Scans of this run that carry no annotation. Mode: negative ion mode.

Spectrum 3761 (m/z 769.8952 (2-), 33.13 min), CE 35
491.043 26
566.330 100
567.314 26
584.350 81
621.161 65
657.414 31
671.300 19
697.250 41
748.927 50
749.731 42
752.669 40
761.568 93
955.526 90
956.582 68

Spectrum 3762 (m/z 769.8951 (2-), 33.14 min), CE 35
566.288 81
567.346 13
584.335 48
620.930 34
657.485 27
696.935 23
697.586 13
749.189 61
752.702 21
761.526 27
938.552 12
955.547 100
956.588 36
1394.653 13

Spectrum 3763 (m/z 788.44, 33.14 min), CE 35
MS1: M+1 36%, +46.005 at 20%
250.231 4
337.255 7
338.234 5
355.385 14
372.375 8
390.378 12
414.342 3
415.323 6
432.391 98
528.375 3
642.417 31
746.541 51
770.170 84
771.477 100

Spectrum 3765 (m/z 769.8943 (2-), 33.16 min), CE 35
490.978 16
566.331 98
567.389 20
584.245 61
621.133 52
657.530 26
697.172 41
748.918 36
749.609 24
761.554 39
938.609 17
955.562 100
956.685 38
1394.670 16

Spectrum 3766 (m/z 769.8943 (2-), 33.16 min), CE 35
491.081 15
566.244 90
567.440 23
584.279 52
585.343 16
621.092 57
657.394 29
697.112 33
749.192 57
752.771 17
761.335 36
938.597 12
955.539 100
956.601 48

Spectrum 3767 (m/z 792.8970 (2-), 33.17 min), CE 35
290.244 20
338.608 11
491.183 9
550.596 13
678.563 20
730.351 11
731.653 15
749.243 29
762.266 65
763.193 100
763.862 11
770.997 10
774.552 60
775.471 46

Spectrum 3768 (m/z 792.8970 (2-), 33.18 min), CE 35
223.203 13
436.630 10
463.183 13
501.546 35
674.625 10
728.427 15
740.587 26
746.797 10
749.405 26
761.748 100
762.532 31
763.643 19
775.288 71
1258.015 23

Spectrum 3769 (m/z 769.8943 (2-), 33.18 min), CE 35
566.228 90
567.350 25
584.354 43
585.343 15
621.135 47
657.414 24
697.191 35
748.982 36
749.617 29
752.706 14
761.390 71
762.179 36
955.582 100
956.538 54

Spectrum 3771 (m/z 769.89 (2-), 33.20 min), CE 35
490.911 14
566.320 85
567.315 17
584.390 55
621.124 49
657.431 30
696.866 18
697.542 15
748.963 37
749.564 18
761.595 35
955.556 100
956.608 34
1394.710 13

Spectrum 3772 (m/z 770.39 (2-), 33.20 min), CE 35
566.305 99
567.340 21
584.323 56
585.328 19
621.050 67
657.431 36
671.448 16
697.095 43
749.207 51
761.390 45
762.094 20
849.680 16
955.503 100
956.597 49

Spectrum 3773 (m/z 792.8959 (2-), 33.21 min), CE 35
387.656 9
573.093 15
624.763 9
677.446 11
702.224 22
730.829 10
751.157 10
757.174 14
758.499 12
762.482 7
772.665 8
774.377 100
775.689 16
794.755 13

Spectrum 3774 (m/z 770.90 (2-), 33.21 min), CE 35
566.326 93
567.348 28
584.347 54
585.374 19
620.930 33
621.537 31
657.468 26
697.177 36
748.874 34
749.682 44
761.399 71
762.133 45
955.548 100
956.585 48

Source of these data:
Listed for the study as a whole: food metagenome, blank sample
Instrument: LTQ-FT (Thermo Fisher Scientific)
Run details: food: Yogurt; organism: food metagenome
Project: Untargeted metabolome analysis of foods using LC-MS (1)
